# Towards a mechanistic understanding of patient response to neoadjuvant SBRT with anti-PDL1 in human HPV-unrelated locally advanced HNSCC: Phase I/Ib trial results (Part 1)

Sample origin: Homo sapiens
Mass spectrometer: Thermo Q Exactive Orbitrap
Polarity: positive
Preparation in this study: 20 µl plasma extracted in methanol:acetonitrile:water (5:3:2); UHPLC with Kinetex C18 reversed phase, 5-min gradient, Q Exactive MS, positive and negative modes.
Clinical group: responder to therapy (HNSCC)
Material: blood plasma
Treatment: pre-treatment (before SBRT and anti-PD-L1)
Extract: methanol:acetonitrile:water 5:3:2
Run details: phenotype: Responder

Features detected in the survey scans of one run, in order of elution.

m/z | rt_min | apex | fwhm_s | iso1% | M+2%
196.119 | 2.48 | 9.7e3 | 22 | - | -
180.065 | 2.48 | 9.1e3 | 16 | - | -
109.102 | 2.48 | 8.9e3 | 5 | - | -
130.098 | 2.48 | 8.7e3 | 2 | - | -
85.062 | 2.48 | 8.1e3 | 4 | - | -
82.638 | 2.49 | 2.2e4 | 6 | - | -
153.066 | 2.49 | 9.7e3 | 33 | - | -
170.096 | 2.49 | 8.9e3 | 26 | - | -
831.569 | 2.49 | 8.1e3 | 7 | - | -
159.084 | 2.49 | 7.3e3 | 4 | - | -
83.081 | 2.50 | 2.5e4 | 8 | - | -
160.097 | 2.50 | 9.1e3 | 6 | - | -
127.062 | 2.50 | 8.4e3 | 4 | - | -
170.118 | 2.50 | 7.5e3 | 4 | - | -
84.045 | 2.51 | 2.2e5 | 8 | - | -
216.088 | 2.51 | 6.9e3 | 4 | - | -
200.201 | 2.51 | 5.8e3 | 5 | - | -
115.076 | 2.51 | 1.2e4 | 6 | - | -
151.087 | 2.51 | 1.0e4 | 3 | - | -
132.066 | 2.51 | 1.0e4 | 27 | - | -
111.044 | 2.51 | 1.0e4 | 3 | - | -
147.079 | 2.51 | 8.6e3 | 5 | - | -
227.104 | 2.51 | 8.6e3 | 3 | - | -
154.123 | 2.51 | 7.7e3 | 4 | - | -
116.053 | 2.51 | 7.5e3 | 3 | - | -
104.107 | 2.52 | 2.8e5 | 2 | - | -
374.098 | 2.52 | 1.1e4 | 31 | - | -
736.574 | 2.52 | 1.0e4 | 7 | - | -
268.263 | 2.52 | 9.6e3 | 2 | - | -
750.590 | 2.52 | 8.6e3 | 10 | - | -
189.113 | 2.52 | 8.6e3 | 3 | - | -
654.331 | 2.53 | 1.3e5 | 3 | 38 | -
637.305 | 2.53 | 5.3e4 | 2 | 54 | -
659.287 | 2.53 | 4.2e4 | 2 | - | -
610.184 | 2.53 | 1.8e4 | 12 | - | -
390.112 | 2.53 | 8.8e3 | 7 | - | -
226.216 | 2.53 | 8.0e3 | 7 | - | -
146.060 | 2.53 | 6.5e3 | 5 | - | -
118.070 | 2.53 | 3.2e4 | 16 | - | -
169.072 | 2.53 | 1.0e4 | 16 | - | -
228.232 | 2.53 | 1.0e4 | 13 | - | -
81.018 | 2.53 | 1.0e4 | 25 | - | -
122.084 | 2.53 | 9.4e3 | 17 | - | -
192.101 | 2.53 | 9.1e3 | 4 | - | -
134.045 | 2.53 | 9.0e3 | 10 | - | -
111.067 | 2.53 | 9.0e3 | 19 | - | -
162.077 | 2.53 | 8.1e3 | 10 | - | -
67.030 | 2.53 | 8.0e3 | 5 | - | -
167.082 | 2.53 | 7.8e3 | 7 | - | -
192.088 | 2.53 | 7.5e3 | 16 | - | -
79.022 | 2.54 | 1.8e5 | 33 | - | -
682.362 | 2.54 | 4.0e4 | 2 | - | -
162.066 | 2.54 | 1.2e4 | 6 | - | -
172.133 | 2.54 | 1.0e4 | 3 | - | -
90.092 | 2.54 | 9.4e3 | 8 | - | -
164.070 | 2.54 | 8.7e3 | 6 | - | -
85.068 | 2.55 | 1.8e4 | 5 | - | -
595.135 | 2.55 | 1.1e4 | 22 | - | -
240.232 | 2.55 | 1.1e4 | 15 | - | -
137.065 | 2.55 | 1.0e4 | 18 | - | -
114.043 | 2.55 | 8.0e3 | 13 | - | -
281.052 | 2.55 | 1.2e4 | 21 | - | -
194.092 | 2.55 | 1.0e4 | 20 | - | -
86.072 | 2.55 | 9.3e3 | 3 | - | -
124.076 | 2.55 | 7.8e3 | 3 | - | -
115.070 | 2.56 | 1.0e4 | 14 | - | -
548.300 | 2.57 | 1.4e4 | 2 | - | -
209.103 | 2.57 | 9.3e3 | 7 | - | -
79.042 | 2.57 | 8.7e3 | 5 | - | -
204.124 | 2.57 | 7.6e3 | 5 | - | -
136.075 | 2.58 | 1.3e4 | 16 | - | -
115.076 | 2.58 | 9.1e3 | 6 | - | -
675.676 | 2.58 | 3.2e4 | 2 | 56 | -
82.638 | 2.60 | 1.6e4 | 10 | - | -
207.088 | 2.60 | 1.2e4 | 23 | - | -
82.042 | 2.60 | 1.1e4 | 12 | - | -
86.084 | 2.60 | 1.0e4 | 10 | - | -
114.030 | 2.60 | 6.3e3 | 3 | - | -
146.117 | 2.61 | 3.8e4 | 2 | - | -
512.416 | 2.61 | 1.6e4 | 4 | - | -
132.987 | 2.61 | 1.3e4 | 31 | - | -
754.535 | 2.61 | 1.2e4 | 2 | - | -
100.113 | 2.61 | 1.2e4 | 11 | - | -
169.145 | 2.61 | 1.0e4 | 29 | - | -
556.441 | 2.61 | 1.0e4 | 2 | - | -
136.112 | 2.61 | 9.7e3 | 3 | - | -
127.106 | 2.61 | 8.4e3 | 8 | - | -
228.196 | 2.61 | 8.0e3 | 3 | - | -
184.957 | 2.61 | 7.7e3 | 7 | - | -
428.373 | 2.62 | 3.2e4 | 3 | - | -
796.581 | 2.62 | 3.0e4 | 7 | 53 | -
840.525 | 2.62 | 2.6e4 | 2 | - | -
468.389 | 2.62 | 2.4e4 | 3 | - | -
83.486 | 2.62 | 1.9e4 | 18 | - | -
112.896 | 2.62 | 1.5e4 | 5 | - | -
105.111 | 2.62 | 1.5e4 | 3 | - | -
675.543 | 2.62 | 1.5e4 | 2 | - | -
424.363 | 2.62 | 1.4e4 | 6 | - | -
430.390 | 2.62 | 1.3e4 | 2 | - | -
390.112 | 2.62 | 1.0e4 | 5 | - | -
